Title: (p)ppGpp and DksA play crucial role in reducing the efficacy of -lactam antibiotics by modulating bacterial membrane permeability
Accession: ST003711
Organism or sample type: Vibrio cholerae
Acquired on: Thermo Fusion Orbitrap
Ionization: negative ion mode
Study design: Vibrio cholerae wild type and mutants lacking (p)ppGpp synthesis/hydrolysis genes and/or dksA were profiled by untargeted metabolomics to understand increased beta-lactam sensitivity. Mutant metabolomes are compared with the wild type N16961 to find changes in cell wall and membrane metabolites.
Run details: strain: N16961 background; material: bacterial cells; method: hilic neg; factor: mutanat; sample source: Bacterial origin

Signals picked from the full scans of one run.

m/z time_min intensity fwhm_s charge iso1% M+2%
186.829 5.11 7.8e3 21 - - -
300.749 5.11 7.0e3 41 - - -
110.025 5.11 6.0e3 80 - - -
560.487 5.11 5.9e3 14 - - -
986.112 5.11 5.5e3 13 - - -
177.845 5.11 5.3e3 14 - - -
215.067 5.14 5.8e4 9 - - -
258.764 5.14 4.7e4 34 - - -
220.971 5.14 4.1e4 23 - - -
184.831 5.14 2.5e4 36 - - -
318.720 5.14 2.1e4 23 - - -
480.562 5.14 1.6e4 20 - - -
259.816 5.14 1.4e4 18 - - -
484.557 5.14 1.4e4 20 - - -
160.844 5.14 1.2e4 30 - - -
466.585 5.14 1.1e4 20 - - -
688.383 5.14 9.9e3 21 - - -
325.116 5.14 9.2e3 18 - - -
392.653 5.14 8.9e3 23 - - -
96.922 5.14 8.6e3 55 - - -
558.489 5.14 8.5e3 21 - - -
261.893 5.14 8.0e3 39 - - -
171.030 5.14 7.9e3 9 - - -
208.935 5.14 7.8e3 13 - - -
708.352 5.14 7.3e3 13 - - -
147.030 5.14 7.2e3 16 - - -
290.841 5.14 7.1e3 46 - - -
614.451 5.14 6.6e3 16 - - -
632.422 5.14 6.2e3 13 - - -
179.842 5.14 6.0e3 30 - - -
686.387 5.14 6.0e3 16 - - -
117.928 5.14 5.8e3 11 - - -
628.428 5.14 5.0e3 20 - - -
119.947 5.17 2.0e4 48 - - -
298.177 5.17 1.7e4 18 - - -
127.040 5.17 1.2e4 13 - - -
554.495 5.17 8.7e3 21 - - -
706.355 5.17 8.3e3 21 - - -
538.521 5.17 8.0e3 23 - - -
100.040 5.17 7.9e3 27 - - -
146.966 5.17 7.7e3 20 - - -
374.687 5.17 6.8e3 43 - - -
296.760 5.17 6.4e3 52 - - -
168.858 5.17 6.0e3 43 - - -
348.925 5.17 4.9e3 53 - - -
258.146 5.20 3.8e4 11 - - -
221.976 5.20 3.8e4 14 - - -
206.002 5.20 1.8e4 14 - - -
244.130 5.20 1.3e4 11 - - -
470.335 5.20 1.3e4 9 - - -
690.381 5.20 7.7e3 21 - - -
130.957 5.20 7.6e3 50 - - -
298.757 5.20 7.5e3 50 - - -
143.915 5.20 7.5e3 14 - - -
300.869 5.20 7.4e3 25 - - -
372.690 5.20 7.4e3 50 - - -
347.077 5.20 6.7e3 13 - - -
630.425 5.20 6.0e3 21 - - -
112.023 5.20 5.7e3 48 - - -
216.031 5.20 5.5e3 11 - - -
155.071 5.20 5.2e3 62 - - -
94.925 5.23 5.0e4 30 - - -
227.140 5.23 3.5e4 11 - - -
316.723 5.23 2.6e4 29 - - -
232.005 5.23 1.7e4 16 - - -
223.974 5.23 1.3e4 13 - - -
240.793 5.23 1.2e4 21 - - -
540.518 5.23 1.0e4 21 - - -
382.139 5.23 8.2e3 9 - - -
262.759 5.23 7.8e3 21 - - -
166.833 5.23 7.8e3 41 - - -
108.021 5.23 6.8e3 50 - - -
230.047 5.23 6.4e3 13 - - -
359.716 5.23 6.4e3 25 - - -
241.181 5.23 5.4e3 32 - - -
302.746 5.23 4.9e3 11 - - -
246.021 5.25 2.8e4 14 - - -
135.921 5.25 2.4e4 53 - - -
162.842 5.25 1.8e4 9 - - -
242.790 5.25 1.8e4 27 - - -
311.100 5.25 1.7e4 14 - - -
106.041 5.25 1.3e4 112 - - -
193.816 5.25 1.1e4 30 - - -
247.040 5.25 9.7e3 18 - - -
140.986 5.25 8.9e3 108 - - -
241.884 5.25 7.5e3 11 - - -
188.972 5.25 7.0e3 52 - - -
692.378 5.25 6.8e3 20 - - -
600.568 5.25 6.4e3 16 - - -
178.943 5.25 6.2e3 30 - - -
218.960 5.25 5.9e3 50 - - -
219.855 5.25 5.5e3 41 - - -
302.841 5.28 3.1e4 13 - - -
257.028 5.28 2.0e4 9 - - -
201.802 5.28 1.9e4 41 - - -
277.861 5.28 1.9e4 13 - - -
452.703 5.28 1.6e4 16 - - -
212.934 5.28 1.4e4 13 - - -
528.633 5.28 1.3e4 13 - - -
526.636 5.28 1.3e4 14 - - -
454.700 5.28 1.1e4 16 - - -
510.662 5.28 1.1e4 18 - - -
360.799 5.28 1.1e4 18 - - -
450.706 5.28 1.0e4 14 - - -
524.638 5.28 9.8e3 9 - - -
512.659 5.28 8.6e3 18 - - -
380.768 5.28 8.6e3 18 - - -
117.003 5.28 8.4e3 11 - - -
288.864 5.28 8.4e3 14 - - -
338.817 5.28 8.2e3 16 - - -
434.731 5.28 8.0e3 11 - - -
508.665 5.28 7.0e3 13 - - -
438.726 5.28 7.0e3 18 - - -
586.592 5.28 6.9e3 9 - - -
602.566 5.28 6.4e3 20 - - -
306.835 5.28 6.3e3 7 - - -
530.630 5.28 5.9e3 16 - - -
686.142 5.31 4.7e4 7 1 25 -
228.908 5.31 4.0e4 13 - - -
273.002 5.31 3.5e4 11 - - -
91.004 5.31 2.3e4 66 - - -
304.838 5.31 2.0e4 14 - - -
378.770 5.31 1.9e4 16 - - -
238.937 5.31 1.7e4 12 - - -
182.032 5.31 1.2e4 12 - - -
252.952 5.31 1.1e4 12 - - -
230.905 5.31 1.1e4 18 - - -
362.796 5.31 1.1e4 11 - - -
436.729 5.31 1.1e4 14 - - -
326.885 5.31 9.6e3 12 - - -
660.524 5.31 7.9e3 11 - - -
584.594 5.31 7.2e3 14 - - -
414.747 5.31 6.3e3 11 - - -
117.035 5.31 6.3e3 12 - - -
209.067 5.31 5.7e3 16 - - -
272.874 5.31 5.0e3 39 - - -
154.975 5.31 5.0e3 16 - - -
232.975 5.34 2.6e4 64 - - -
376.773 5.34 1.4e4 16 - - -
359.202 5.34 1.3e4 12 - - -
324.914 5.34 5.3e3 34 - - -
274.141 5.34 4.9e3 20 - - -
97.066 5.37 5.5e4 7 - - -
145.050 5.37 2.7e4 11 - - -
223.001 5.37 2.2e4 7 - - -
296.934 5.37 1.6e4 7 - - -
370.867 5.37 1.1e4 7 - - -
258.978 5.37 7.1e3 7 - - -
169.877 5.37 5.5e3 25 - - -
112.999 5.37 5.3e3 78 - - -
183.103 5.37 5.2e3 37 - - -
297.083 5.37 4.9e3 9 - - -
187.109 5.40 2.1e4 11 - - -
402.118 5.40 7.4e3 12 - - -
202.987 5.43 5.0e4 52 1 8 -
237.092 5.43 2.2e4 7 - - -
191.056 5.43 1.1e4 16 - - -
513.665 5.43 8.5e3 23 - - -
315.168 5.43 6.7e3 14 - - -
124.040 5.43 5.8e3 62 - - -
92.025 5.43 5.7e3 82 - - -
320.747 5.43 5.7e3 16 - - -
284.162 5.43 5.4e3 18 - - -
500.658 5.46 3.0e4 12 2 48 -
190.004 5.46 2.5e4 11 - - -
477.173 5.46 1.5e4 9 - - -
143.035 5.46 1.4e4 20 - - -
296.135 5.46 8.9e3 7 - - -
174.030 5.46 8.3e3 7 - - -
224.166 5.46 7.7e3 128 - - -
345.178 5.46 7.1e3 20 - - -
435.270 5.46 7.1e3 71 - - -
192.001 5.46 6.7e3 9 - - -
417.323 5.46 6.6e3 50 - - -
117.069 5.46 6.4e3 7 - - -
93.034 5.46 6.1e3 27 - - -
214.049 5.49 3.5e4 11 - - -
242.052 5.49 1.8e4 12 - - -
499.650 5.49 1.8e4 14 2 52 -
200.033 5.49 1.7e4 11 - - -
264.028 5.49 1.2e4 12 - - -
299.011 5.49 1.2e4 7 - - -
329.929 5.49 1.1e4 9 - - -
198.075 5.49 1.0e4 14 - - -
134.028 5.49 8.6e3 18 - - -
282.809 5.49 7.5e3 48 - - -
429.236 5.49 6.8e3 9 - - -
477.794 5.49 5.9e3 9 - - -
151.040 5.49 5.9e3 117 - - -
551.727 5.49 5.1e3 7 - - -
253.999 5.52 5.2e4 11 1 11 34
278.044 5.52 2.9e4 11 - - -
161.045 5.52 1.8e4 21 - - -
508.655 5.52 1.7e4 27 2 50 -
327.932 5.52 1.6e4 11 - - -
360.130 5.52 1.5e4 9 - - -
218.023 5.52 1.4e4 9 - - -
200.056 5.52 1.3e4 7 - - -
163.040 5.52 1.2e4 18 - - -
239.077 5.52 1.0e4 16 - - -
238.025 5.52 9.9e3 9 - - -
403.862 5.52 9.1e3 11 - - -
225.062 5.52 8.3e3 16 - - -
522.671 5.52 7.2e3 30 - - -
164.035 5.52 5.3e3 45 - - -
127.076 5.52 5.0e3 64 - - -
216.051 5.52 4.9e3 11 - - -
212.981 5.55 2.8e4 7 - - -
509.663 5.55 2.4e4 11 2 42 -
113.024 5.55 1.9e4 18 - - -
131.035 5.55 1.7e4 14 - - -
117.008 5.55 1.3e4 7 - - -
213.125 5.55 1.3e4 23 - - -
401.865 5.55 1.1e4 11 - - -
187.010 5.55 1.0e4 50 - - -
262.070 5.55 8.4e3 7 - - -
270.216 5.55 5.3e3 7 - - -
213.017 5.55 5.2e3 16 - - -
244.130 5.58 6.7e3 16 - - -
159.066 5.58 6.5e3 52 - - -
267.074 5.61 5.3e4 7 - - -
318.976 5.61 4.5e4 9 - - -
256.060 5.61 1.9e4 7 - - -
392.909 5.61 1.8e4 7 - - -
134.865 5.61 1.7e4 59 - - -
146.046 5.61 1.7e4 7 - - -
320.973 5.61 1.6e4 9 - - -
303.002 5.61 1.5e4 7 - - -
394.905 5.61 1.2e4 7 - - -
343.020 5.61 1.2e4 9 - - -
466.841 5.61 1.2e4 7 - - -
468.838 5.61 1.2e4 7 - - -
168.914 5.61 1.1e4 16 - - -
390.655 5.61 9.5e3 11 - - -
135.895 5.61 8.5e3 9 - - -
203.104 5.61 7.4e3 7 - - -
202.026 5.61 7.2e3 44 - - -
159.992 5.61 7.0e3 50 - - -
201.802 5.64 2.4e4 11 - - -
686.142 5.64 1.2e4 9 - - -
212.033 5.64 8.4e3 9 - - -
415.220 5.64 8.4e3 12 - - -
256.156 5.64 8.1e3 9 - - -
121.944 5.64 7.9e3 48 - - -
170.911 5.64 7.3e3 18 - - -
306.853 5.64 6.2e3 21 - - -
412.708 5.64 5.3e3 37 - - -
234.976 5.67 3.3e4 55 - - -
256.903 5.67 1.5e4 7 - - -
314.731 5.67 1.4e4 50 - - -
316.728 5.67 1.1e4 14 - - -
312.734 5.67 7.8e3 48 - - -
262.846 5.67 7.5e3 37 - - -
314.885 5.67 7.5e3 37 - - -
330.835 5.67 7.4e3 11 - - -
264.843 5.67 7.2e3 35 - - -
125.035 5.67 6.1e3 59 - - -
356.741 5.67 5.4e3 23 - - -
176.843 5.67 5.0e3 30 - - -
201.026 5.70 4.9e4 50 - - -
116.972 5.70 4.1e4 37 - - -
157.123 5.70 3.6e4 90 - - -
532.263 5.70 2.7e4 12 1 26 -
192.959 5.70 2.0e4 41 - - -
236.971 5.70 1.5e4 57 - - -
118.969 5.70 1.5e4 18 - - -
556.788 5.70 1.2e4 9 - - -
310.994 5.70 1.1e4 41 - - -
322.744 5.70 1.0e4 21 - - -
338.776 5.70 9.1e3 25 - - -
238.801 5.70 8.9e3 50 - - -
388.664 5.70 8.8e3 23 - - -
227.937 5.70 8.7e3 12 - - -
248.973 5.70 8.6e3 216 - - -
182.970 5.70 8.0e3 9 - - -
320.747 5.70 7.5e3 19 - - -
338.929 5.70 7.4e3 32 - - -
238.994 5.70 7.3e3 32 - - -
362.820 5.70 7.1e3 25 - - -
229.030 5.70 7.0e3 32 - - -
470.609 5.70 6.8e3 23 - - -
336.778 5.70 6.8e3 41 - - -
296.919 5.70 6.8e3 34 - - -
173.093 5.70 6.7e3 11 - - -
384.867 5.70 6.4e3 18 - - -
386.666 5.70 6.4e3 48 - - -
194.956 5.70 6.3e3 37 - - -
332.833 5.70 6.2e3 7 - - -
310.934 5.70 6.2e3 18 - - -
300.754 5.70 6.1e3 43 - - -
396.677 5.70 6.0e3 14 - - -
222.827 5.70 5.8e3 34 - - -
127.015 5.70 5.8e3 52 - - -
258.900 5.70 5.7e3 7 - - -
118.041 5.70 5.6e3 68 - - -
378.228 5.70 5.5e3 16 - - -
370.851 5.70 5.5e3 32 - - -
180.088 5.70 5.3e3 35 - - -
134.944 5.70 5.1e3 23 - - -
398.674 5.70 5.0e3 16 - - -
420.721 5.70 4.9e3 18 - - -
188.056 5.73 2.1e4 9 - - -
227.033 5.73 2.0e4 25 - - -
174.992 5.73 1.4e4 35 - - -
461.225 5.73 1.3e4 12 - - -
85.029 5.73 1.2e4 23 - - -
240.798 5.73 1.1e4 48 - - -
165.041 5.73 9.9e3 44 - - -
344.791 5.73 9.2e3 23 - - -
346.789 5.73 9.1e3 19 - - -
134.926 5.73 8.8e3 21 - - -
200.056 5.73 8.6e3 9 - - -
203.023 5.73 8.4e3 37 - - -
390.661 5.73 8.4e3 25 - - -
335.039 5.73 7.7e3 18 - - -
280.812 5.73 6.2e3 55 - - -
162.940 5.73 6.0e3 11 - - -
418.724 5.73 5.8e3 18 - - -
478.680 5.73 5.4e3 14 - - -
328.901 5.73 5.4e3 32 - - -
159.965 5.73 5.3e3 30 - - -
215.010 5.73 5.2e3 48 - - -
224.978 5.73 5.1e3 21 - - -
368.893 5.73 4.9e3 18 - - -
185.046 5.76 3.7e4 7 - - -
134.943 5.76 2.9e4 39 - - -
141.056 5.76 2.9e4 11 - - -
97.066 5.76 2.5e4 7 - - -
155.046 5.76 2.3e4 18 - - -
275.054 5.76 2.1e4 11 - - -
254.968 5.76 1.2e4 32 - - -
103.040 5.76 1.1e4 21 - - -
130.051 5.76 1.0e4 21 - - -
314.980 5.76 9.8e3 14 - - -
286.890 5.76 9.0e3 21 - - -
277.051 5.76 8.3e3 11 - - -
159.103 5.76 7.9e3 245 - - -
123.028 5.76 7.6e3 44 - - -
240.952 5.76 7.4e3 50 - - -
285.929 5.76 7.2e3 12 - - -
272.856 5.76 5.9e3 18 - - -
352.945 5.76 5.8e3 30 - - -
231.979 5.76 5.8e3 64 - - -
301.152 5.76 5.7e3 18 - - -
254.885 5.76 5.5e3 25 - - -
173.118 5.76 5.4e3 39 - - -
261.055 5.79 4.4e4 7 - - -
144.973 5.79 2.5e4 59 - - -
199.134 5.79 8.3e3 140 - - -
143.021 5.79 7.2e3 41 - - -
248.811 5.79 7.0e3 28 - - -
169.877 5.79 6.3e3 21 - - -
108.021 5.79 5.6e3 25 - - -
320.804 5.79 5.4e3 34 - - -
466.700 5.79 5.2e3 12 - - -
299.011 5.79 5.0e3 7 - - -
230.840 5.79 5.0e3 12 - - -
188.936 5.82 2.5e4 7 - - -
190.933 5.82 7.5e3 7 - - -
136.040 5.82 5.0e3 76 - - -
394.896 5.82 4.9e3 16 - - -
212.981 5.85 1.8e4 7 - - -
132.995 5.85 1.6e4 11 - - -
360.178 5.85 1.4e4 12 - - -
215.937 5.85 1.1e4 14 - - -
352.862 5.85 6.0e3 16 - - -
494.654 5.85 5.8e3 14 - - -
330.167 5.88 1.5e4 18 - - -
246.814 5.88 9.2e3 27 - - -
368.836 5.88 8.5e3 23 - - -
344.849 5.88 6.1e3 28 - - -
328.817 5.88 6.1e3 18 - - -
370.833 5.88 5.1e3 23 - - -
784.150 5.91 4.0e4 7 - - -
259.130 5.91 2.9e4 12 - - -
205.083 5.91 2.0e4 9 - - -
346.162 5.91 2.0e4 12 - - -
189.088 5.91 1.7e4 9 - - -
156.030 5.91 1.4e4 12 - - -
258.918 5.91 1.3e4 7 - - -
270.859 5.91 1.2e4 25 - - -
294.903 5.91 1.1e4 21 - - -
474.221 5.91 6.3e3 11 - - -
170.970 5.91 5.7e3 9 - - -
278.929 5.91 5.7e3 14 - - -
319.007 5.91 5.1e3 11 - - -
387.189 5.91 5.0e3 11 - - -
244.903 5.94 5.3e4 9 - - -
268.947 5.94 4.1e4 9 - - -
316.152 5.94 2.7e4 12 - - -
206.947 5.94 2.4e4 12 - - -
320.833 5.94 2.3e4 11 - - -
246.900 5.94 2.0e4 12 - - -
404.058 5.94 1.9e4 7 - - -
228.929 5.94 1.7e4 11 - - -
374.087 5.94 1.4e4 11 - - -
590.080 5.94 7.8e3 7 - - -
190.973 5.94 7.3e3 12 - - -
808.120 5.94 7.1e3 7 - - -
185.082 5.94 6.8e3 50 - - -
